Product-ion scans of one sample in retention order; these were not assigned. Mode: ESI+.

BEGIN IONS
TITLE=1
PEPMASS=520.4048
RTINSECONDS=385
86.0963 4
104.1074 43
105.1104 3
125.0004 6
184.0748 100
184.1290 3
185.0775 12
258.1118 2
337.2757 2
443.2587 3
502.3323 24
503.3350 8
END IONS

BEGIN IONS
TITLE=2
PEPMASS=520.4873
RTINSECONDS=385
86.0960 4
104.1073 41
105.1107 3
125.0003 6
184.0748 100
184.1292 3
185.0772 11
337.2757 2
443.2577 2
502.3325 24
503.3356 8
END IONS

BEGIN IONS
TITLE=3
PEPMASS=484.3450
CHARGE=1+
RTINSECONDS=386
84.0804 2
98.9841 1
120.0844 1
123.0456 1
134.0594 1
136.0749 1
155.0124 1
171.1187 1
180.0656 1
184.0735 1
187.1561 1
189.0577 1
191.0502 1
224.0926 28
225.0962 4
236.0905 1
243.1746 1
280.1569 4
281.1586 1
292.1595 2
313.2770 5
314.2848 2
322.3116 1
340.2286 1
348.2176 2
360.2211 1
367.1944 1
381.3150 2
385.3436 3
409.3169 2
422.3219 1
423.2534 1
427.3183 1
438.4072 1
466.3758 1
484.3443 100
END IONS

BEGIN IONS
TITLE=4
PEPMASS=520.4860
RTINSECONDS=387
86.0963 3
104.1072 30
125.0002 4
184.0744 100
185.0777 9
502.3328 17
503.3348 5
END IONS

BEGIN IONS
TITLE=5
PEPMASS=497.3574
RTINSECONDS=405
86.0964 5
104.1073 37
105.1105 3
125.0002 7
184.0746 100
184.1292 2
185.0772 15
186.0789 3
313.2752 4
419.2572 2
478.3321 16
479.3353 9
END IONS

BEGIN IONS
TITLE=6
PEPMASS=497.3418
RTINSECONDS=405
86.0964 4
104.1072 33
105.1109 3
125.0005 7
184.0745 100
185.0775 15
186.0780 2
313.2752 4
419.2582 2
478.3320 13
479.3358 7
497.3455 5
END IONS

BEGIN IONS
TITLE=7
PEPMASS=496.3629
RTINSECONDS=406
86.0960 4
104.1073 37
105.1107 3
125.0001 6
155.0108 3
184.0748 100
184.1293 3
185.0775 10
313.2753 4
419.2577 3
478.3323 22
479.3355 7
END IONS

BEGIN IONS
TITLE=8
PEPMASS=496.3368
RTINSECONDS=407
86.0960 4
104.1073 34
125.0003 6
155.0106 2
184.0745 100
185.0773 9
313.2756 5
419.2578 2
478.3324 19
479.3355 6
496.3431 12
END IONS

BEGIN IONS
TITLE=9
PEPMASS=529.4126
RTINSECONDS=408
86.0963 5
104.1073 49
105.1109 3
125.0002 6
184.0751 100
184.1288 4
185.0773 13
186.0780 2
346.3358 4
452.3175 3
511.3919 34
512.3956 11
513.3984 2
END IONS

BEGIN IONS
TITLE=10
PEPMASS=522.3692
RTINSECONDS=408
86.0963 5
104.1073 48
105.1107 3
125.0001 7
155.0107 2
184.0750 100
184.1288 4
185.0772 13
339.2910 4
341.3076 12
445.2735 3
504.3481 30
505.3514 9
506.3549 2
END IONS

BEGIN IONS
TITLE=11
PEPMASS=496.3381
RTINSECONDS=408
86.0963 2
104.1073 25
125.0000 4
155.0107 2
184.0741 100
185.0778 7
313.2752 3
478.3319 14
479.3363 4
496.3432 7
END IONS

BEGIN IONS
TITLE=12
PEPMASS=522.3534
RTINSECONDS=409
86.0961 5
104.1073 52
105.1107 4
125.0002 7
155.0107 4
166.0634 2
184.0752 100
184.1289 5
185.0773 15
186.0778 2
258.1113 2
339.2913 5
341.3067 18
445.2749 4
504.3479 35
505.3509 11
506.3537 2
522.3588 26
END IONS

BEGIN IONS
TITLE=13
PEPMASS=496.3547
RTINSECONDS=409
86.0960 3
104.1072 25
125.0006 4
155.0104 2
184.0742 100
185.0774 7
313.2747 3
478.3318 13
479.3364 4
END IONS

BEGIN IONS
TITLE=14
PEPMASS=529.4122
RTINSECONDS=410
86.0965 4
104.1073 49
105.1107 3
125.0002 6
184.0750 100
184.1287 4
185.0773 13
186.0786 2
258.1122 2
346.3358 5
452.3183 3
511.3917 33
512.3951 11
513.3969 2
END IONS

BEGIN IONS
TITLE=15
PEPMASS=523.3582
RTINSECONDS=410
86.0961 4
98.9841 2
104.1073 40
105.1107 4
125.0002 7
155.0105 10
184.0747 100
184.1290 3
185.0772 15
186.0785 3
339.2907 3
341.3070 40
342.3101 8
354.3032 4
421.2745 5
445.2741 2
504.3477 21
505.3517 11
506.3545 3
523.3623 9
END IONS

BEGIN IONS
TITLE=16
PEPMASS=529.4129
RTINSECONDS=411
86.0964 4
104.1073 40
105.1105 2
125.0002 5
184.0746 100
184.1293 2
185.0773 10
346.3356 3
452.3171 2
511.3917 24
512.3953 8
END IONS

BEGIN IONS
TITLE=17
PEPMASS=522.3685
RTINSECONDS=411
86.0962 5
104.1073 45
105.1108 3
125.0002 7
155.0110 6
184.0749 100
184.1288 4
185.0775 13
186.0785 2
258.1111 2
339.2918 4
341.3070 32
354.3025 3
421.2731 4
445.2740 3
504.3481 30
505.3511 9
END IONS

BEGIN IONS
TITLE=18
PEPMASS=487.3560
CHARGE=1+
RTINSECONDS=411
155.0103 6
272.2980 4
315.3409 9
345.3283 4
346.3352 100
347.3392 25
348.3415 3
END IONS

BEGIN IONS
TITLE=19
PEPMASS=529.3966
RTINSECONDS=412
86.0963 3
104.1073 36
105.1109 3
125.0001 5
184.0745 100
185.0771 10
346.3352 3
452.3178 2
511.3918 23
512.3949 7
529.4019 20
END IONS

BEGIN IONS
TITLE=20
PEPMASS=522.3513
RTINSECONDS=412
86.0961 4
104.1073 43
105.1106 2
125.0001 6
155.0111 6
184.0748 100
184.1290 3
184.1597 2
185.0774 11
339.2906 4
341.3070 31
354.3032 3
421.2739 3
445.2740 3
504.3478 27
505.3512 9
522.3582 21
END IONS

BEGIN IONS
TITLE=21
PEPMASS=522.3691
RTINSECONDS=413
86.0964 4
104.1073 34
105.1104 2
125.0002 4
155.0105 6
184.0744 100
185.0776 9
339.2911 3
341.3070 28
354.3024 2
421.2746 3
445.2740 2
504.3479 22
505.3512 7
END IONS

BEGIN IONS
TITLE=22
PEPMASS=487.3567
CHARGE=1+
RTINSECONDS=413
155.0109 5
191.0501 2
272.2985 4
315.3399 9
316.3438 2
345.3284 3
346.3351 100
347.3389 25
348.3417 3
END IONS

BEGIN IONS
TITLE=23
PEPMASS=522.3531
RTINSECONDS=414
86.0963 3
104.1072 31
125.0001 4
155.0108 5
184.0744 100
185.0774 8
339.2914 2
341.3072 25
354.3029 3
421.2741 2
445.2740 2
504.3474 19
505.3517 6
522.3587 13
END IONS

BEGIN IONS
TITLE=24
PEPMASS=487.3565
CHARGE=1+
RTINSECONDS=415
155.0110 5
191.0484 2
272.2984 5
315.3401 8
316.3432 2
323.1073 7
345.3290 4
346.3352 100
347.3393 25
348.3428 4
379.1689 7
END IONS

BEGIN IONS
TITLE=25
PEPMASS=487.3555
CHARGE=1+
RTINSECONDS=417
135.1176 3
149.0952 3
155.0108 7
191.0502 3
254.2855 2
267.0430 3
272.2970 4
315.3400 8
316.3423 2
323.1061 10
345.3262 3
346.3352 100
347.3386 25
348.3410 3
379.1689 13
END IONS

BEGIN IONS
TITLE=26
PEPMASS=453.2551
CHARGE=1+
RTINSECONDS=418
319.1962 100
320.1994 20
321.1997 3
323.1890 2
END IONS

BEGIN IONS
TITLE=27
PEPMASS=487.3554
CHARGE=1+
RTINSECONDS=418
105.0705 2
121.1015 2
135.1168 5
149.0969 5
155.0094 7
191.0484 6
254.2908 2
267.0434 5
272.2980 2
315.3411 10
316.3521 3
323.1058 14
345.3298 4
346.3352 100
347.3376 26
348.3467 4
367.2425 5
368.2496 3
379.1694 17
435.2298 2
END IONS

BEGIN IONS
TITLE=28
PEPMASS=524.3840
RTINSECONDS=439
86.0961 4
104.1072 44
105.1107 3
125.0003 6
184.0748 100
184.1289 3
185.0774 12
186.0787 2
341.3071 4
447.2897 3
506.3638 29
507.3667 9
END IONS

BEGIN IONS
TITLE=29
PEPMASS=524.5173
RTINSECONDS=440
86.0959 4
104.1072 44
105.1103 3
125.0002 6
184.0748 100
184.1289 3
185.0773 12
258.1112 2
341.3070 4
447.2891 3
506.3637 29
507.3669 10
508.3695 2
END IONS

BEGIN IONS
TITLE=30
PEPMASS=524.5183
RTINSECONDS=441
86.0963 4
104.1072 38
105.1108 3
125.0002 5
184.0747 100
184.1293 2
185.0774 9
341.3075 4
447.2894 2
506.3636 25
507.3673 8
END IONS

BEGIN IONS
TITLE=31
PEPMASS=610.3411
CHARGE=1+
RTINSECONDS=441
89.0595 7
101.0969 2
107.0494 4
135.0806 82
136.0836 9
145.1240 7
179.0713 19
255.1028 14
256.1053 2
267.1750 2
311.1662 23
312.1687 6
393.1355 17
394.1382 5
449.1978 4
475.2138 100
476.2179 36
477.2213 7
537.2510 28
538.2536 9
539.2572 3
553.2375 3
END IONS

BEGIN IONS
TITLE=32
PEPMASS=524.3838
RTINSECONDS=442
86.0963 3
104.1073 34
105.1108 2
125.0001 4
184.0745 100
185.0774 10
341.3069 3
506.3636 22
507.3667 7
END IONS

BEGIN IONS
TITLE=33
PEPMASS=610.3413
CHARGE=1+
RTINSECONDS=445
89.0596 8
101.0962 2
107.0494 6
135.0811 76
136.0851 7
145.1224 6
155.0092 3
179.0707 16
180.0774 2
184.0732 2
255.1039 11
256.1041 3
267.1758 3
311.1664 22
312.1678 5
369.3374 5
393.1365 14
394.1397 3
449.1961 2
475.2146 100
476.2174 35
477.2224 7
479.1995 3
537.2518 25
538.2564 8
553.2379 5
END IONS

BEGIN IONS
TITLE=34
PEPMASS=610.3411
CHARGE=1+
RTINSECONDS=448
89.0588 6
107.0508 5
135.0811 95
136.0838 10
145.1233 7
155.0091 5
177.0582 4
179.0707 20
179.1450 4
180.0747 4
184.0741 9
189.0849 4
255.1015 16
256.1070 5
279.2341 6
311.1661 21
312.1737 6
369.3372 4
370.3411 4
393.1361 23
394.1427 3
419.3537 22
420.3579 6
449.1931 4
475.2141 100
476.2148 30
477.2191 9
479.1986 9
493.3591 8
537.2514 21
538.2571 14
539.2541 4
553.2410 16
554.2424 9
594.4799 5
595.3671 3
END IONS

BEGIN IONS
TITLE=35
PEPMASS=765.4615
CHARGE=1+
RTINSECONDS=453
145.0287 6
177.0552 51
178.0594 6
311.0929 2
589.4124 3
765.4619 100
END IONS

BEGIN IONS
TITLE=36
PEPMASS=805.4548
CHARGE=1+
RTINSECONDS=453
135.0812 1
145.1029 1
177.0551 1
184.0742 11
185.1327 1
230.1161 1
251.0940 3
273.0731 3
293.2098 1
295.1341 1
299.2571 1
341.1998 1
348.2546 1
417.2458 1
419.2331 1
420.2450 1
549.2390 1
555.3632 2
556.3741 1
611.3976 8
612.4011 3
665.5173 1
689.4947 4
705.4685 4
706.4715 1
707.4812 1
708.4916 1
749.4553 1
749.6079 1
763.5571 1
773.4393 1
788.5677 1
789.5351 1
789.5727 1
790.5738 1
805.4537 100
END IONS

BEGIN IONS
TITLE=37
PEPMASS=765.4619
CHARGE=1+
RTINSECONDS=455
145.0289 5
177.0550 44
178.0592 5
184.0729 3
311.0910 1
376.2220 1
589.4196 1
765.4621 100
END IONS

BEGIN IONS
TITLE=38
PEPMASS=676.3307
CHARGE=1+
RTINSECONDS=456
107.0489 4
135.0806 37
136.0840 4
251.1449 6
255.1025 12
256.1066 3
267.1758 5
295.1342 43
296.1376 9
311.1659 46
312.1696 11
345.1861 5
389.1772 18
390.1806 4
509.1988 59
510.2019 20
511.2048 4
565.2620 100
566.2651 47
567.2676 9
676.3315 17
END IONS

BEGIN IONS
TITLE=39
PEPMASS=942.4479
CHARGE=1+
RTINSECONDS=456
89.0611 5
135.0807 20
136.0856 3
145.1229 13
177.0554 3
184.0732 7
295.1348 11
433.1696 4
493.1636 5
549.2301 75
550.2354 37
551.2410 13
552.2466 4
627.2398 25
628.2436 11
644.2776 3
669.2517 4
687.2625 28
688.2633 11
689.2706 4
713.2794 100
714.2814 56
715.2896 25
716.2994 9
775.3176 86
776.3179 46
777.3237 14
807.3225 67
808.3232 39
809.3293 12
810.3263 4
831.3787 31
832.3864 23
833.3853 8
925.4206 8
942.4450 24
END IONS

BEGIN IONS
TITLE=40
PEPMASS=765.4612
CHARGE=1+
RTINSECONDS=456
86.0957 1
89.0374 1
117.0340 2
145.0281 4
177.0556 44
178.0582 4
184.0738 3
229.1543 1
311.0935 2
312.0921 1
468.3468 1
589.4149 3
734.4908 1
749.5528 1
750.5692 1
765.4611 100
END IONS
